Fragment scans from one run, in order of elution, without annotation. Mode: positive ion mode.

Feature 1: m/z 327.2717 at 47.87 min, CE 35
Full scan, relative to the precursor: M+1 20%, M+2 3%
129.007:3 130.092:2 143.051:3 144.094:2 213.223:4 214.200:5 228.116:6 282.196:3 292.318:3 310.127:100

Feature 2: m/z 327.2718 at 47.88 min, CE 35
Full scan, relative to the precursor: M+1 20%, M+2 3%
111.073:3 129.078:6 143.060:4 155.033:3 169.074:2 197.162:2 199.108:2 213.165:8 227.120:6 249.062:10 281.111:3 291.168:6 309.194:100 310.264:17

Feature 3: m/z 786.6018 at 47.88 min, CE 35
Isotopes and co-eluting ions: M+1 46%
267.036:41 280.187:14 401.279:19 442.134:16 485.459:18 502.408:99 506.307:38 507.528:25 519.124:16 521.545:18 524.399:100 525.586:24 534.272:20 538.994:36 554.169:21 561.393:28 603.393:15 613.273:14 623.697:16 646.284:17 673.188:48 674.161:23 707.164:15 725.271:29 728.509:18 731.685:34 740.803:14 754.486:15 757.918:23 763.859:14 766.379:33 767.911:57 768.957:33 769.622:21 770.854:18 771.543:31

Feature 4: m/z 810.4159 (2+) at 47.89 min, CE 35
308.225:3 456.149:2 555.239:2 666.047:11 667.046:3 680.034:39 680.980:13 722.590:10 723.414:4 727.657:2 728.540:3 736.524:100 737.518:21 787.856:10 788.781:7 792.708:2 793.548:9 794.565:2 801.797:18 994.325:4 1065.381:8 1066.439:4 1164.456:21 1165.495:10 1166.499:3 1221.561:6 1222.523:8 1223.580:3

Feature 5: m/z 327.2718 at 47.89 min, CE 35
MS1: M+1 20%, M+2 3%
129.056:4 130.140:4 143.110:3 144.133:3 156.168:3 200.183:2 213.186:3 214.252:6 227.189:2 228.268:5 249.244:3 250.215:7 282.322:3 310.211:100

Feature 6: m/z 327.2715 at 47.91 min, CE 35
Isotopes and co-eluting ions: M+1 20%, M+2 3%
96.983:2 109.027:2 129.140:6 143.167:4 155.104:3 157.175:2 169.127:2 199.047:3 213.069:7 227.212:6 249.136:9 281.174:2 291.212:3 309.170:100 310.226:15

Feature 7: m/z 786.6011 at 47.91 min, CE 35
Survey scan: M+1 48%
267.134:41 283.116:10 312.708:18 424.959:17 447.275:23 456.286:14 499.368:11 502.386:62 503.475:34 505.604:11 506.489:43 519.276:45 520.243:19 524.296:100 525.549:13 530.137:11 534.729:13 548.046:51 553.465:28 561.187:17 572.885:11 604.306:11 613.623:23 614.352:20 650.537:13 673.418:26 712.637:12 730.234:13 731.201:28 732.251:13 750.109:30 766.565:35 767.481:58 768.509:15 769.479:66 771.329:36

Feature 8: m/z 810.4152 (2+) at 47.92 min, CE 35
308.302:3 456.295:2 626.342:2 665.748:7 666.489:7 671.287:2 679.783:30 680.501:28 681.337:3 722.345:6 723.167:11 728.089:5 736.582:100 737.535:20 787.815:7 788.510:10 793.218:6 793.924:3 801.853:16 994.407:4 995.424:3 1065.408:7 1066.430:5 1164.476:18 1165.493:12 1166.516:5 1221.522:7 1222.515:6 1223.393:2

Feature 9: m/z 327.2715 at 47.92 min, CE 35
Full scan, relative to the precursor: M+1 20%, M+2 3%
129.100:3 130.161:3 143.074:2 144.160:3 155.128:2 213.124:2 214.163:6 228.240:4 250.250:5 282.287:2 292.272:4 310.101:100

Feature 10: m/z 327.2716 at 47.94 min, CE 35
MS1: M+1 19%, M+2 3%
111.027:3 123.058:2 129.061:6 143.023:4 155.189:3 213.087:8 227.111:6 249.232:7 281.017:3 291.160:3 309.224:100 310.216:17

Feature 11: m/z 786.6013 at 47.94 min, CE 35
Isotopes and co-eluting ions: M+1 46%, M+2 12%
267.127:69 278.804:11 425.976:16 465.232:12 489.058:11 502.071:78 502.958:11 505.960:22 506.587:91 519.102:81 520.186:20 524.379:100 525.456:26 549.130:11 554.010:14 559.046:17 561.511:29 580.508:15 603.315:35 643.149:25 669.257:14 672.205:14 673.710:22 675.666:14 686.696:13 715.302:11 725.532:16 726.328:17 731.684:13 750.888:11 765.846:16 766.688:28 767.357:43 768.400:55 769.624:41 771.332:68

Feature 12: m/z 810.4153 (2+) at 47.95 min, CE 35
308.186:3 456.214:3 666.006:12 667.074:3 680.055:46 681.091:11 722.629:13 723.602:3 728.269:4 736.602:100 737.620:18 788.072:14 789.078:5 793.464:5 794.184:2 801.803:12 802.553:2 994.431:4 1065.476:8 1066.479:5 1164.446:18 1165.501:11 1166.470:3 1221.542:8 1222.561:6

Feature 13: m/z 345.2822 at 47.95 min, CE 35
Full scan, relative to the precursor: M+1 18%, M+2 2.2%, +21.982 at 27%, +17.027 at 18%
152.945:2 213.145:4 231.050:3 249.220:6 309.147:69 327.034:100

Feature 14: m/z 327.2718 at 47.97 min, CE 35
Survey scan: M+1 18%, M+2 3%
123.147:2 129.069:5 143.143:5 155.106:3 157.178:3 169.037:3 199.157:3 213.036:7 227.034:7 249.118:11 281.125:3 291.202:3 309.184:100 310.218:19

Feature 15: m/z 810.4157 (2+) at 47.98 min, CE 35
308.179:5 538.429:2 626.385:2 665.758:13 666.592:14 679.784:40 680.636:48 722.614:19 723.511:6 727.253:2 728.035:5 736.358:96 737.118:100 780.523:2 788.044:23 788.953:8 793.198:8 793.832:5 794.533:2 801.757:23 802.525:5 994.398:8 995.518:5 1065.480:14 1066.514:6 1164.444:30 1165.470:16 1166.507:6 1221.493:11 1222.630:8 1223.695:2 1358.479:2 1359.658:4

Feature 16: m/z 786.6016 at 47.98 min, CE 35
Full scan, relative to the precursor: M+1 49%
267.110:13 306.164:11 361.348:12 448.218:14 502.230:66 503.524:28 506.579:49 509.571:10 519.351:35 521.566:13 524.306:40 533.463:9 536.654:22 559.571:10 571.401:34 604.694:10 620.515:10 630.025:19 640.442:15 643.649:10 644.536:11 672.425:11 673.369:32 708.592:10 713.779:9 726.541:12 731.668:28 744.189:19 749.052:14 751.185:13 767.328:100 768.481:44 769.472:30 770.857:35 771.858:36 778.088:24

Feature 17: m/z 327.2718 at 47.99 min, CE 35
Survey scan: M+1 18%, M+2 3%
129.073:3 130.136:2 143.051:2 144.022:3 214.190:6 228.213:4 250.222:5 282.316:3 292.236:5 310.142:100

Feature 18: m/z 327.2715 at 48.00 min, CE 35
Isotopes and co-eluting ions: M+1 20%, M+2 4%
111.037:3 129.099:5 143.185:4 155.080:3 157.130:2 169.042:2 198.951:3 213.056:8 227.076:6 249.081:10 281.218:3 291.294:4 309.175:100 310.227:16

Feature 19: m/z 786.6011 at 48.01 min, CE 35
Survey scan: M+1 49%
267.143:25 443.367:13 478.315:13 502.356:65 503.345:29 506.353:71 507.470:15 519.268:85 520.253:48 523.650:23 524.571:100 525.344:19 533.427:26 536.801:12 548.051:12 548.697:12 553.501:13 561.514:32 573.687:17 623.671:14 625.414:25 643.455:37 644.186:16 645.207:19 659.285:20 672.653:13 687.205:24 725.451:40 727.336:18 731.544:18 743.684:12 766.278:48 767.398:81 768.372:65 769.270:35 771.430:65

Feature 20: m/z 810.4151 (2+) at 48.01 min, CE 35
308.201:3 456.273:2 665.876:7 666.648:7 671.517:2 679.810:28 680.505:29 681.526:3 722.646:13 723.581:3 727.790:3 736.601:100 737.519:19 788.058:15 789.032:4 792.886:2 793.488:5 794.341:2 801.379:3 802.032:11 994.345:4 995.444:3 1065.455:8 1066.477:5 1164.480:19 1165.479:11 1166.455:4 1221.533:8 1222.579:5 1223.526:2

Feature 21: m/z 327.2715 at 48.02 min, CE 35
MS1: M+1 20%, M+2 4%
129.082:3 130.052:3 143.104:2 144.138:2 213.151:3 214.196:5 228.251:4 250.210:7 282.262:3 292.237:5 310.174:100

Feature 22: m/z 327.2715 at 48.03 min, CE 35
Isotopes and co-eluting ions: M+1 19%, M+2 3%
111.022:3 129.052:5 143.175:4 155.109:3 157.153:3 199.065:4 213.101:8 227.044:6 249.087:10 281.284:3 291.206:4 309.121:100 310.201:20

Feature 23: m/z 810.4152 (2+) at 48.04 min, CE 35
308.172:3 666.125:17 680.067:54 681.103:12 722.527:13 723.588:3 727.599:3 728.368:2 736.561:100 737.519:22 787.849:10 788.585:9 793.430:5 794.038:3 801.391:4 802.022:11 994.384:4 995.423:3 1065.396:8 1066.473:4 1164.515:21 1165.576:12 1166.513:4 1221.494:8 1222.541:5 1223.501:3

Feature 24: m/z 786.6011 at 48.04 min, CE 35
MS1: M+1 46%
250.958:10 267.105:52 327.020:10 409.852:9 502.375:100 503.505:18 506.359:45 519.238:61 524.442:50 525.572:20 536.823:29 543.533:11 547.618:12 549.225:10 559.709:10 561.435:10 584.925:11 603.639:11 605.053:13 670.270:11 673.334:33 674.510:20 675.420:12 721.210:9 725.291:19 728.971:12 731.602:9 740.024:11 740.703:29 742.168:10 749.371:10 765.300:14 766.480:22 767.292:39 768.610:38 771.416:48

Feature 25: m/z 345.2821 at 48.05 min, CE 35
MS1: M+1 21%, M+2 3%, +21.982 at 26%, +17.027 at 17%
142.971:2 153.131:3 213.189:6 230.939:4 249.178:6 309.167:90 327.195:100

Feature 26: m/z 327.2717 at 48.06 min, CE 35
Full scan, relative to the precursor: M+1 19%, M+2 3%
109.109:2 111.106:2 129.038:5 143.043:4 155.132:3 157.037:2 169.155:2 199.152:2 213.077:8 227.066:7 249.127:9 281.231:2 291.234:4 309.183:100 310.240:16

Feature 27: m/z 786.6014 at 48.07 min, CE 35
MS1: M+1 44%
267.141:38 447.323:17 481.484:14 502.382:51 503.503:42 505.376:12 506.485:74 507.574:14 519.276:61 520.438:40 522.396:13 523.952:41 524.653:39 525.533:18 533.172:14 548.304:35 550.205:17 559.532:15 561.418:17 571.248:20 603.279:20 604.617:17 610.616:11 628.333:13 644.106:47 714.799:13 731.400:17 732.887:17 749.417:30 767.022:100 767.906:29 768.658:65 769.599:23 770.496:21 771.582:32 776.140:23

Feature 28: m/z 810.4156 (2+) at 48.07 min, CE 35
308.210:5 439.135:3 456.323:4 555.233:3 626.262:2 666.085:21 667.051:4 671.618:4 679.878:51 680.561:45 681.493:6 722.484:15 723.091:12 727.599:4 728.585:3 736.337:100 737.052:96 738.023:6 780.367:3 787.874:17 788.545:16 793.356:9 794.202:5 801.372:8 802.030:21 994.412:8 995.399:4 1065.486:14 1066.451:9 1164.421:33 1165.502:23 1166.574:6 1221.488:12 1222.589:8 1223.593:3 1359.677:2

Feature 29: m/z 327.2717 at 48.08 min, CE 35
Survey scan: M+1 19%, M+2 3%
111.125:3 129.061:3 130.029:4 143.070:3 144.082:2 155.144:2 156.139:2 200.095:2 214.174:5 228.258:6 249.272:3 250.212:6 282.246:4 292.243:5 310.283:100

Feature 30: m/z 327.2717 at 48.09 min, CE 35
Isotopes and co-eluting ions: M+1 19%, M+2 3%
97.097:2 129.077:6 137.097:2 143.140:6 155.093:3 157.076:2 185.191:2 199.134:2 213.077:7 226.997:7 249.216:10 281.107:4 291.234:6 309.173:100 310.242:17

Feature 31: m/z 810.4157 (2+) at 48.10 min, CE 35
308.204:4 439.169:3 456.258:2 538.202:2 555.314:3 665.992:18 666.615:8 671.270:3 680.068:77 681.041:17 722.636:22 723.593:5 727.674:7 728.654:3 736.350:100 737.116:90 788.161:22 789.083:7 793.192:9 794.012:4 801.824:20 802.546:5 994.406:6 995.386:3 1065.471:12 1066.426:8 1164.449:32 1165.512:21 1166.598:7 1167.606:3 1221.547:15 1222.540:7 1223.514:3 1224.622:2 1358.489:3

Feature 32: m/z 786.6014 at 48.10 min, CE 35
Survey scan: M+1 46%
266.972:42 305.357:20 317.674:15 339.343:17 373.435:15 376.796:13 437.406:18 487.576:14 502.454:54 503.315:20 506.389:26 507.667:16 509.312:12 512.433:18 519.208:98 523.393:33 524.380:100 525.447:14 536.404:16 537.023:13 561.493:14 588.609:17 603.342:19 643.622:22 645.644:25 672.320:17 673.338:53 719.592:24 725.687:26 729.043:14 731.208:18 766.742:69 767.434:78 768.329:12 769.457:58 771.364:55

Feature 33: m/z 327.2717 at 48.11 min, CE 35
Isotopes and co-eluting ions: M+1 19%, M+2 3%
97.093:2 111.104:3 129.009:4 130.109:3 143.129:3 144.099:3 155.035:3 213.241:3 214.131:5 227.147:3 228.194:6 249.168:3 250.199:6 282.295:4 292.289:7 310.248:100

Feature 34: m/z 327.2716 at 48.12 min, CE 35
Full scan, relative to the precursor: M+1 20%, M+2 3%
97.100:2 111.033:2 129.008:6 143.023:4 155.062:3 199.147:3 213.136:7 249.127:11 281.237:4 291.237:5 309.192:100 310.206:16

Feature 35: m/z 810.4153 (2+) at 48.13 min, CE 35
308.204:4 439.176:4 456.314:3 538.203:4 555.275:2 626.250:3 665.891:10 666.576:12 680.068:77 681.110:19 722.318:13 723.078:12 727.428:2 728.040:5 736.266:94 737.135:100 787.876:14 788.561:22 792.762:5 793.623:9 801.695:22 802.531:5 994.377:7 995.362:4 1065.356:12 1066.376:9 1067.350:3 1164.479:31 1165.531:19 1166.623:6 1221.426:13 1222.472:6 1223.554:2 1358.549:2

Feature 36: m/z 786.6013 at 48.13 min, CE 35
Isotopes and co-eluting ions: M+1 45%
252.949:14 267.137:25 415.167:14 445.062:12 447.437:24 486.516:14 487.375:19 502.453:58 503.296:25 506.287:68 506.899:15 519.102:63 523.323:12 524.441:73 525.495:18 531.465:23 541.704:25 558.669:19 559.464:55 561.417:26 574.764:12 580.873:19 673.036:17 673.703:30 686.592:16 687.222:12 695.831:16 725.255:54 748.999:20 766.125:42 767.159:100 768.206:90 769.195:43 769.849:13 771.556:36 776.022:15

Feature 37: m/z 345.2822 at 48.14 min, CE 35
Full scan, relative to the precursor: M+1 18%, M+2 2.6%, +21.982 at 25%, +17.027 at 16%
153.007:3 213.087:6 231.096:3 249.049:6 309.208:82 327.140:100

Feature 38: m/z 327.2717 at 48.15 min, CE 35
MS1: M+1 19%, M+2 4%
97.067:2 111.100:2 129.123:5 143.038:4 155.162:3 157.086:2 169.085:3 170.949:2 199.159:2 213.132:8 227.164:6 249.150:10 291.242:4 309.154:100 310.228:20

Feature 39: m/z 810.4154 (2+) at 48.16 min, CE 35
439.180:2 456.322:2 555.316:2 665.853:9 666.537:7 680.056:55 681.129:11 722.619:14 723.651:3 727.627:4 736.580:100 737.566:25 788.124:17 789.213:6 792.727:3 793.413:4 794.015:4 801.774:17 802.547:3 994.488:4 995.527:3 1065.430:8 1066.457:5 1136.491:2 1164.492:19 1165.488:12 1166.550:4 1221.415:8 1222.624:6 1223.560:2

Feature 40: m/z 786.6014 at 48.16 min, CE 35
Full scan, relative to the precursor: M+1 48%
249.043:10 266.882:16 337.083:17 457.393:11 459.826:9 486.155:13 502.391:46 506.396:43 519.179:49 520.533:13 524.327:100 525.705:16 537.186:11 558.724:18 560.723:12 561.638:14 579.370:9 601.020:12 608.237:15 672.728:17 673.844:9 718.448:10 725.546:17 727.175:9 729.731:9 730.914:9 732.279:9 734.956:16 748.165:12 763.322:12 766.079:21 767.330:69 768.676:21 769.500:38 771.422:96 775.380:14

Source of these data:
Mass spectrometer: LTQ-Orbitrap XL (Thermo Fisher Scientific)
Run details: blank injection
Title: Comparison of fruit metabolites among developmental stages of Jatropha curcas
